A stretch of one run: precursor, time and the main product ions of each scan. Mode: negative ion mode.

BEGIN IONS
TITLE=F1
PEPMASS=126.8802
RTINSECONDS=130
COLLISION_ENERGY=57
59.5866 225
66.1560 252
126.8804 999
END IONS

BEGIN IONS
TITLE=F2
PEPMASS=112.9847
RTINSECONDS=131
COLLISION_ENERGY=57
68.9948 999
112.9850 29
END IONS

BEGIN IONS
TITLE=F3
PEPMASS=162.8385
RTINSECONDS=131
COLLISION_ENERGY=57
162.7985 21
162.8386 999
162.8712 12
END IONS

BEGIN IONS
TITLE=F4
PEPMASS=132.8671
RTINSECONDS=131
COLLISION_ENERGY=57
54.3660 92
65.1073 75
65.7004 74
90.7417 73
91.0727 76
96.4760 93
104.4887 79
132.8671 999
END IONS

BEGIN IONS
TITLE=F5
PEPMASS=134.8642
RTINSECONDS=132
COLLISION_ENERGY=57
57.3287 58
76.0744 55
81.5721 56
134.8646 999
END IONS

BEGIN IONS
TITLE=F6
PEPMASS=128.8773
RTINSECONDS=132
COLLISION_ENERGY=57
54.0300 212
83.0539 169
94.0726 175
95.9548 161
128.8772 999
END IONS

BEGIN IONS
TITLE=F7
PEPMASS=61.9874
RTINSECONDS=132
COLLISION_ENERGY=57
51.8995 19
57.4620 23
59.4438 22
61.9874 999
END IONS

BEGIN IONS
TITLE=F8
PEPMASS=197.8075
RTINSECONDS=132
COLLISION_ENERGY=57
160.8415 380
162.8385 999
197.8076 739
END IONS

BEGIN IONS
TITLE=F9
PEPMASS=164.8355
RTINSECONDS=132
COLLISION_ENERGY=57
164.8006 20
164.8356 999
164.8803 11
END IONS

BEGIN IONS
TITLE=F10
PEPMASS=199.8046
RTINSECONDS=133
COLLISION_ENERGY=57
162.8385 906
164.8355 806
199.8047 999
END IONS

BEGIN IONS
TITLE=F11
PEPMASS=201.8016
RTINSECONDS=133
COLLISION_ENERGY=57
86.1097 23
92.8711 21
136.8740 28
164.8356 999
166.8327 281
176.9773 23
184.8768 41
201.8017 853
END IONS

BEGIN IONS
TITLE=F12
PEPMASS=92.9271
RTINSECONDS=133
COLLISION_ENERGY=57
78.9114 265
79.9353 305
84.0117 273
89.0937 303
92.9269 999
END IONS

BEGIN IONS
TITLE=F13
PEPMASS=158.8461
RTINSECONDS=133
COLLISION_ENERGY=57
80.8939 19
84.0107 17
158.8461 999
END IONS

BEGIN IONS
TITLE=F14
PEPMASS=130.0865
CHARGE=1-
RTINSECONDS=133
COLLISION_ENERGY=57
52.5970 66
55.2512 59
57.0369 66
84.9705 64
121.2128 67
130.0867 999
END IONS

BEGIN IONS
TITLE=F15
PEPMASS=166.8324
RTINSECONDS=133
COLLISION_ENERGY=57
61.7956 25
85.3591 33
127.0252 26
142.5474 29
166.8329 999
END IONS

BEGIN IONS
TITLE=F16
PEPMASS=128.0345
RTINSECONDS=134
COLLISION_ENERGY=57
83.9603 109
95.4598 127
104.9412 165
128.0345 999
END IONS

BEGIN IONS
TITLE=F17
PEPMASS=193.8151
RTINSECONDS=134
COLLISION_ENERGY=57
116.4653 36
149.7557 33
152.9751 34
158.8461 999
173.2573 32
193.8147 602
END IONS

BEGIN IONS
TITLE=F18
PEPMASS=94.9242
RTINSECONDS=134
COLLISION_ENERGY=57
94.9241 999
94.9798 326
END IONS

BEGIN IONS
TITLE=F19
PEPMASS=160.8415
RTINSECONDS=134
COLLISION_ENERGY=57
103.0118 8
160.8415 999
END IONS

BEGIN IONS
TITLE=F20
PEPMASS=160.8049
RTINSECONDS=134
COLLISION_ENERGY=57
160.8096 20
160.8415 999
160.8795 19
END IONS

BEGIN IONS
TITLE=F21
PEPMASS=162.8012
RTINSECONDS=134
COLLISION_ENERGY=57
162.7953 10
162.8386 999
162.8725 20
END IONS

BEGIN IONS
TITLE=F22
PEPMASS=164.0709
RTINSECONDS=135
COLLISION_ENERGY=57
72.0078 344
100.0927 114
100.9809 128
147.0443 999
164.0707 712
END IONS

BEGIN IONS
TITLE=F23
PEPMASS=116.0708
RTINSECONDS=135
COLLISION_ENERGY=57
74.4389 144
95.9357 149
100.1854 142
116.0708 999
END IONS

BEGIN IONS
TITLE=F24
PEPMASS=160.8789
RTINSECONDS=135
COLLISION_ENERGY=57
160.8010 18
160.8415 999
160.8737 18
160.8887 10
END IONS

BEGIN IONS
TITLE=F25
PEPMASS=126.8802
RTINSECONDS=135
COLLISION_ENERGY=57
66.7287 91
70.8375 73
79.4905 75
126.8801 999
END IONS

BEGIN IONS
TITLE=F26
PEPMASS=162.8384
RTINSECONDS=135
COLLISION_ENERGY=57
64.0101 10
78.0020 11
162.8386 999
END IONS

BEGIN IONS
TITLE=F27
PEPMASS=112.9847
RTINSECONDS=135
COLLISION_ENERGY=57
68.9948 999
112.9849 35
END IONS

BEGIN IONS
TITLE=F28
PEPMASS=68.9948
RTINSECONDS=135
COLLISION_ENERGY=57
53.1371 57
65.3638 58
68.9949 999
END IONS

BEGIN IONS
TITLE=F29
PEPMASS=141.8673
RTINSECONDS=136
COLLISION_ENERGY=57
53.0613 150
55.9092 136
97.1623 145
141.8672 999
END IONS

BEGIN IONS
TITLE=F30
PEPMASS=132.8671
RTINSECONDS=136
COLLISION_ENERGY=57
61.2716 49
68.7639 48
110.8852 52
126.4346 69
132.8670 999
END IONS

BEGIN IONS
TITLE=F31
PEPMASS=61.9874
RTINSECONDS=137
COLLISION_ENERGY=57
52.8856 11
61.9874 999
END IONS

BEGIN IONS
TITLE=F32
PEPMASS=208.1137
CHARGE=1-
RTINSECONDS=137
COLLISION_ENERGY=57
61.9873 400
72.0081 134
75.0299 134
120.0751 416
121.0814 459
146.0894 128
163.9280 140
164.1239 131
194.1077 97
208.1139 999
END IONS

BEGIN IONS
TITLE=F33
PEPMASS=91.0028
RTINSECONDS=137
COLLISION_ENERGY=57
75.7542 999
85.4113 927
END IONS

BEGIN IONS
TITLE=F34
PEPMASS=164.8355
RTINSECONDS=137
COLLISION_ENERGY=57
58.8288 22
104.7288 25
136.3073 25
150.3135 29
161.3738 29
164.8355 999
END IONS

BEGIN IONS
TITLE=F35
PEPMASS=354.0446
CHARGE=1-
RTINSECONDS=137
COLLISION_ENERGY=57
52.9981 194
103.9195 226
135.0966 289
218.0411 299
263.7300 252
264.0458 291
302.2181 226
308.0395 999
326.0487 513
END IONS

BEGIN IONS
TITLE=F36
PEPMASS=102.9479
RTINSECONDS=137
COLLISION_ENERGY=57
51.3344 779
58.3140 869
63.3808 999
65.3228 731
88.8072 758
END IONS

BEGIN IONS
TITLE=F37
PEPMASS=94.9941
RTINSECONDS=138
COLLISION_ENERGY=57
65.7376 312
76.3173 370
76.9689 734
77.1481 381
94.9938 999
END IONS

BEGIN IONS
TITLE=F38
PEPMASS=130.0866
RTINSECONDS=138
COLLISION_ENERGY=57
61.9875 76
83.0320 96
88.0395 95
130.0868 999
END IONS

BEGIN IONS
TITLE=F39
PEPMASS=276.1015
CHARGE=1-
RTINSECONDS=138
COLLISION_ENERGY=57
60.2544 440
85.1355 482
91.2423 552
116.6338 512
172.1897 479
208.1142 999
266.3958 562
END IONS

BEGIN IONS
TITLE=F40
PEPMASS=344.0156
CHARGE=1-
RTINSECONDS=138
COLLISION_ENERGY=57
57.5024 537
72.4571 681
91.5687 674
230.1436 662
239.8067 711
298.0101 999
END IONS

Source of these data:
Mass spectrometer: Thermo Q Exactive HF hybrid Orbitrap
Study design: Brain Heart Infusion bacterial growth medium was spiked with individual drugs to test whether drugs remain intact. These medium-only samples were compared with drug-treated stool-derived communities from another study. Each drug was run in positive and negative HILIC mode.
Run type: blank
Data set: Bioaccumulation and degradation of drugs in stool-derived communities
